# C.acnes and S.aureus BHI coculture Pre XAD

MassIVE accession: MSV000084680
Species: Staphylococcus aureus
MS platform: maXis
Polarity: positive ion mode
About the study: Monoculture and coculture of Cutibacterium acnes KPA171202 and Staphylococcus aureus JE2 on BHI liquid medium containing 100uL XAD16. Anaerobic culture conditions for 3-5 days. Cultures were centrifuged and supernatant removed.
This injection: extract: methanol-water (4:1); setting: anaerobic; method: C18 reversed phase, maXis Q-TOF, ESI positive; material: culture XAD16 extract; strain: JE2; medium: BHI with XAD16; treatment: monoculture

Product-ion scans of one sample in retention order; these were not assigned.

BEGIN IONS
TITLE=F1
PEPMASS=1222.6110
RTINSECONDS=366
1222.603 100
440.250 21
383.225 16
685.377 10
229.153 9
627.363 9
245.116 9
769.348 8
326.201 6
827.424 6
583.310 6
384.236 5
244.128 5
670.334 5
686.396 4
360.144 4
533.308 4
638.368 4
601.273 4
486.273 4
628.352 4
772.326 3
797.332 3
584.328 3
230.112 3
270.159 3
233.118 3
217.120 3
437.204 3
574.279 3
595.322 3
695.279 3
1032.604 3
629.375 3
452.273 3
687.395 3
END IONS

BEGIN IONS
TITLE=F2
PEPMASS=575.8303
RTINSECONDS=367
344.185 100
197.166 64
342.186 54
227.106 53
199.109 52
455.265 51
225.161 40
229.123 32
120.082 30
215.136 26
245.130 24
456.275 23
427.273 23
343.185 19
326.175 18
247.135 17
98.097 17
209.094 16
211.145 15
345.194 15
326.212 14
217.139 14
486.280 13
314.183 12
555.330 12
358.219 12
195.114 12
186.128 11
198.172 11
228.108 11
133.085 11
566.339 11
229.156 11
556.344 10
574.301 10
200.114 10
END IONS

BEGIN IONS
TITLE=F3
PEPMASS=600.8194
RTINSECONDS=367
383.231 100
229.153 98
245.136 77
211.144 61
247.119 53
183.147 46
275.116 35
133.089 33
263.140 31
360.193 29
326.212 25
217.132 23
384.233 22
286.182 21
411.224 20
273.134 18
230.118 17
361.197 17
312.160 16
155.082 16
276.120 16
116.070 16
244.130 14
337.225 13
230.163 12
147.100 11
215.141 10
191.134 10
530.302 10
212.146 10
221.139 10
372.165 10
246.145 9
239.157 9
177.109 9
252.141 9
END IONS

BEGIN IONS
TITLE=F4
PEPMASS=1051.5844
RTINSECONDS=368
583.323 100
827.428 79
245.114 55
584.326 41
828.435 40
455.267 34
1051.575 21
342.183 20
807.472 18
555.331 14
829.437 12
355.161 9
456.274 9
472.299 8
373.169 8
225.163 7
808.470 7
585.339 7
308.196 6
427.267 6
638.351 6
148.063 6
486.275 6
566.331 6
679.415 5
197.162 5
877.469 5
343.188 4
685.380 4
212.143 4
1049.640 4
769.358 4
322.220 4
810.385 4
1032.603 4
409.251 4
END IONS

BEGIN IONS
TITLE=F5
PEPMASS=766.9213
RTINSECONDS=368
508.276 100
344.181 97
409.207 76
583.322 68
607.349 34
381.211 28
227.102 27
584.329 24
509.282 23
480.282 22
410.210 19
345.186 19
169.132 18
310.137 15
455.263 14
608.350 12
342.179 11
682.393 9
555.327 8
199.108 7
197.126 7
472.292 7
382.215 7
296.199 7
510.282 6
229.154 6
247.129 5
268.202 5
585.327 5
326.173 5
481.284 4
456.266 4
292.128 4
579.357 4
454.234 4
472.233 4
END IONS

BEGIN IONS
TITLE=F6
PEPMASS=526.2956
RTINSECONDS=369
245.114 100
455.277 31
342.187 31
197.165 17
427.282 13
472.300 12
225.161 12
343.192 11
246.122 10
523.265 9
133.093 9
120.081 8
181.106 8
355.169 7
314.184 7
410.178 7
225.131 6
217.141 6
428.272 6
177.117 6
152.072 5
167.119 5
523.213 5
456.266 5
209.100 5
358.222 5
524.274 5
411.183 4
229.158 4
195.121 4
116.078 4
473.292 4
226.158 4
322.222 4
159.090 4
486.272 4
END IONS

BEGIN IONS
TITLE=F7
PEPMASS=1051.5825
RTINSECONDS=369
583.328 100
245.115 73
827.434 60
455.268 33
828.441 27
584.335 25
342.191 16
225.163 14
1051.588 13
807.477 13
355.165 10
373.169 9
555.334 8
456.276 8
679.415 8
583.247 8
808.486 8
428.217 7
828.310 7
1049.656 7
356.153 6
585.337 6
472.305 6
638.357 6
827.274 6
877.493 6
344.189 5
409.248 5
829.444 5
585.375 5
226.126 5
679.464 5
810.423 5
1048.474 5
455.326 4
1032.599 4
END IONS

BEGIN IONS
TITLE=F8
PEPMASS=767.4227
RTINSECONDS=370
344.181 100
508.275 87
409.207 83
583.324 65
607.343 39
381.212 33
509.280 29
227.102 25
480.281 23
169.133 22
410.211 19
584.327 18
345.182 18
310.138 17
455.266 16
682.387 10
342.184 10
608.348 10
199.107 10
296.197 8
197.126 8
229.117 7
481.281 7
247.128 7
382.217 6
229.158 6
411.222 6
555.329 6
585.318 6
472.242 6
268.201 5
510.281 5
683.394 5
245.128 5
292.130 5
472.291 5
END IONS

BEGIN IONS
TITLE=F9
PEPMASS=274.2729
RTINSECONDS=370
274.274 100
256.264 17
184.077 8
106.089 8
202.086 4
102.092 3
156.083 3
184.109 3
230.244 3
115.039 2
198.055 2
168.079 2
257.270 2
185.118 2
146.043 2
212.233 1
196.076 1
235.106 1
203.080 1
182.092 1
185.080 1
229.099 1
186.086 1
213.083 1
231.132 1
170.881 1
END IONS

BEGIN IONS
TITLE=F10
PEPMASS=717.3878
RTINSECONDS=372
245.113 100
409.207 43
508.275 42
583.321 37
381.212 19
607.342 15
584.326 14
509.279 13
169.132 12
246.116 11
455.264 11
480.279 11
342.180 9
310.138 9
410.210 9
197.128 5
682.390 5
382.213 5
472.290 5
555.326 4
296.194 4
608.348 4
268.200 4
456.266 4
355.162 4
292.128 3
486.268 3
229.155 3
585.328 3
END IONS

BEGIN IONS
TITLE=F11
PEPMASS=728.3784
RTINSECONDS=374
245.113 100
229.154 84
409.207 62
508.269 60
310.137 39
583.321 28
381.210 28
197.128 26
244.127 24
169.135 22
480.282 20
440.250 18
215.142 18
607.346 17
455.261 16
509.277 16
426.198 15
296.191 15
230.116 15
629.329 14
534.215 14
259.105 13
211.142 13
410.215 13
373.176 13
344.174 11
382.218 11
212.104 11
263.138 10
268.198 10
483.203 10
359.148 10
133.084 10
199.108 10
314.146 10
383.229 9
END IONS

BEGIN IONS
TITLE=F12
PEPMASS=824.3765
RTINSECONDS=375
229.154 100
491.174 53
440.247 50
562.208 37
534.219 26
212.102 23
473.163 20
492.177 15
230.155 15
647.300 15
563.215 12
441.249 11
217.082 10
288.120 10
376.147 9
535.219 9
358.139 8
445.167 8
275.101 8
344.180 6
516.204 6
474.170 6
648.300 5
314.148 5
419.193 5
629.290 5
343.197 5
244.126 5
247.107 4
213.085 4
326.171 4
447.147 4
284.121 4
452.195 4
215.138 4
383.226 4
END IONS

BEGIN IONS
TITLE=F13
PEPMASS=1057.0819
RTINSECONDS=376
245.114 100
583.319 38
827.425 28
584.331 17
828.426 14
246.113 13
373.172 10
440.244 10
638.337 8
229.154 8
829.420 8
1032.619 7
486.268 7
891.490 7
585.323 6
352.398 6
810.406 6
342.183 6
537.287 6
254.142 5
244.126 5
926.506 5
456.276 5
455.266 5
682.387 4
453.246 4
567.247 4
227.110 4
355.161 4
537.328 4
1054.561 4
360.185 4
624.363 4
835.476 4
1033.590 4
519.294 3
END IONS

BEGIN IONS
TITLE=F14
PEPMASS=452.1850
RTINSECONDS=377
339.093 100
251.139 23
341.096 15
224.024 12
242.031 12
340.091 10
279.134 10
211.101 10
120.079 8
196.040 7
244.160 7
215.146 6
212.107 6
172.065 6
225.108 6
169.079 6
340.135 6
199.101 6
273.113 6
333.162 5
176.014 5
338.107 5
252.142 5
137.113 5
138.060 5
372.101 5
135.091 5
137.040 5
112.076 5
320.149 5
393.170 5
344.197 5
271.202 4
274.072 4
251.099 4
136.070 4
END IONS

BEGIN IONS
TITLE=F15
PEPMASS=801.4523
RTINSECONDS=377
360.187 100
361.182 23
799.547 21
263.134 17
361.215 17
638.346 15
412.171 13
799.458 13
799.484 12
229.143 12
412.238 12
344.167 11
245.145 10
263.174 10
360.116 10
245.108 9
452.163 8
799.351 7
799.402 7
361.141 7
229.113 6
230.146 6
452.241 6
395.242 6
397.206 6
309.168 6
497.307 6
227.079 6
249.113 6
133.069 6
424.240 5
244.155 5
308.179 5
459.261 5
420.182 5
453.141 5
END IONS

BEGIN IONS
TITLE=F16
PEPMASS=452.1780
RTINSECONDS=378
339.090 100
340.096 17
251.131 15
242.051 12
126.085 11
196.039 10
138.049 10
224.023 9
225.117 9
342.095 8
195.118 8
245.112 8
136.115 7
213.107 7
199.100 6
237.148 6
130.039 6
197.140 6
205.135 6
205.103 6
295.116 6
168.091 6
278.116 6
147.103 6
108.043 6
152.081 6
333.174 6
211.101 6
192.094 6
245.163 6
157.094 5
407.234 5
217.137 5
225.050 5
406.112 5
116.012 5
END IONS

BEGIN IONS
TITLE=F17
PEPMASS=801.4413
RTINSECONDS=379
360.199 100
360.139 30
263.156 24
799.568 23
133.086 21
361.199 21
245.112 21
799.504 21
229.157 19
799.463 19
244.138 17
361.166 16
230.109 16
361.120 16
342.183 13
284.198 12
169.141 12
326.184 11
409.247 11
339.172 11
238.174 10
166.096 10
264.137 10
638.368 10
244.090 10
638.312 10
120.079 9
412.154 9
508.297 9
432.225 9
583.350 9
316.145 9
309.215 8
430.223 8
344.172 8
440.242 8
END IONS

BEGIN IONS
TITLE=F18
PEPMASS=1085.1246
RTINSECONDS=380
344.177 100
583.329 26
926.507 25
926.452 24
345.180 20
927.463 13
927.506 13
584.322 12
638.333 10
1032.625 10
848.441 9
1032.536 8
537.289 8
409.235 8
227.096 8
928.524 8
1033.607 8
472.246 7
472.228 7
1033.564 6
245.101 5
537.324 5
1025.529 5
849.417 5
199.104 5
455.256 5
849.482 4
344.112 4
472.284 4
601.242 4
496.303 4
585.313 4
601.283 4
639.376 4
245.131 4
346.174 4
END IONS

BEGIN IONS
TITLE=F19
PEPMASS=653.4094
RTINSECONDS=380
133.085 100
244.126 72
177.109 43
173.093 34
230.110 22
229.155 21
147.099 20
245.119 20
129.085 16
175.105 15
212.147 14
170.057 14
326.216 14
263.128 13
187.108 12
211.144 12
205.098 12
266.146 12
311.210 12
153.097 12
440.243 11
215.153 11
221.128 11
583.320 11
191.129 11
166.093 10
272.176 10
192.137 10
124.079 10
116.065 10
224.126 10
245.088 10
199.085 10
226.143 10
203.132 10
231.079 10
END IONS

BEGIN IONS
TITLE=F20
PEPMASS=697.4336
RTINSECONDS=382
473.287 100
473.256 85
229.152 54
474.261 20
474.298 19
177.115 17
245.128 16
376.225 12
133.072 11
197.133 10
245.083 10
475.258 10
133.085 10
342.188 10
225.147 8
257.134 8
440.209 7
474.202 7
534.213 7
200.136 6
217.075 6
151.101 6
263.133 6
439.218 6
621.985 6
360.182 5
227.115 5
322.189 5
344.163 5
120.086 5
542.254 5
279.170 5
694.305 5
312.170 5
395.203 5
267.120 5
END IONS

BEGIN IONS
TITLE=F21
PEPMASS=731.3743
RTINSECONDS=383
245.115 100
229.157 58
583.336 33
536.292 32
437.206 31
169.133 17
537.303 17
344.188 17
409.218 17
227.106 14
338.142 14
427.281 13
230.122 12
356.153 12
584.325 12
133.085 12
440.270 11
455.267 11
244.118 10
246.116 10
342.178 10
406.218 10
229.121 10
440.246 10
305.107 9
360.201 9
451.233 9
537.268 9
384.240 9
346.202 8
326.169 8
635.367 8
197.123 8
410.217 8
536.229 8
268.205 7
END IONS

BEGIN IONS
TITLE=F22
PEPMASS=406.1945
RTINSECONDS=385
307.125 100
406.189 50
308.127 12
237.121 8
210.071 4
END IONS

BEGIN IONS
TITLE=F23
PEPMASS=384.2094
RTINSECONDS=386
215.137 100
267.135 30
239.138 16
169.129 13
127.087 10
216.140 9
182.044 8
142.086 7
170.079 7
250.114 4
114.091 4
234.129 4
223.087 4
284.128 4
155.079 4
382.182 4
252.108 3
120.081 3
175.093 3
235.127 3
141.134 3
150.104 3
238.120 3
130.050 3
140.067 3
225.195 3
END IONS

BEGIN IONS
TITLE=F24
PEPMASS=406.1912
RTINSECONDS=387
307.125 100
406.194 52
308.127 16
210.070 9
237.117 7
END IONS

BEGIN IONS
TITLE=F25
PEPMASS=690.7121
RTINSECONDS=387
245.119 100
229.163 52
133.090 48
227.068 34
583.343 30
177.117 30
406.194 20
244.140 16
583.275 16
342.196 15
195.116 15
407.214 15
638.363 14
455.266 14
227.036 14
246.132 13
217.134 12
298.113 12
221.151 12
440.245 12
230.168 11
455.208 11
197.138 11
212.110 11
456.271 10
472.304 10
308.191 10
584.353 10
147.107 10
406.132 10
134.092 10
534.237 10
440.211 9
297.181 9
353.240 8
178.121 8
END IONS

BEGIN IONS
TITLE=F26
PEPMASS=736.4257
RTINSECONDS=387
406.198 100
406.130 21
407.201 16
307.129 12
244.139 6
133.077 5
409.201 3
229.169 3
245.139 3
237.127 3
177.113 3
END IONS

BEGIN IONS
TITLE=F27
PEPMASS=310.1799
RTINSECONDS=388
165.103 100
193.098 49
166.107 18
123.059 17
123.046 16
137.102 13
194.102 13
136.062 13
137.072 10
264.165 10
107.056 10
153.099 9
165.054 8
265.176 8
231.128 7
221.073 7
170.057 7
236.175 7
237.182 6
135.053 6
95.059 6
151.086 6
158.088 6
164.062 6
146.094 5
263.080 5
133.033 5
138.117 5
136.035 5
176.049 5
101.027 5
259.114 5
295.105 5
150.078 5
125.082 4
144.084 4
END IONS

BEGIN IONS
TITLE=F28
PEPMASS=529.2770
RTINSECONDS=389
255.111 100
227.115 93
283.104 27
256.113 18
228.118 15
229.154 13
284.109 7
130.063 7
133.086 4
177.111 3
END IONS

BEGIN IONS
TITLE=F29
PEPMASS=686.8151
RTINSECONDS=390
229.152 100
133.085 50
212.100 31
177.118 24
245.123 22
244.127 17
167.080 17
199.100 17
629.278 16
453.156 16
217.138 14
440.253 14
215.138 14
534.216 13
230.158 12
411.180 12
183.146 12
131.071 11
287.084 11
583.303 11
175.116 11
153.091 10
221.134 10
185.092 10
441.233 10
286.164 9
401.202 9
209.090 9
118.081 9
211.103 9
619.302 9
225.119 8
553.316 8
213.158 8
299.204 8
516.207 8
END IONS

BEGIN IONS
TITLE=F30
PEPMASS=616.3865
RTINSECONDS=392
133.085 100
177.110 76
357.110 35
229.154 29
221.135 27
244.130 19
147.099 18
195.114 16
124.081 14
375.133 14
129.090 13
283.168 13
191.126 12
235.156 12
231.132 12
211.144 12
102.065 12
217.124 11
180.105 11
153.100 11
213.104 10
197.122 10
239.136 10
187.106 10
175.114 10
168.103 10
151.078 9
199.098 9
257.136 9
253.152 9
146.093 8
383.227 8
240.152 8
134.087 8
509.282 8
521.282 8
END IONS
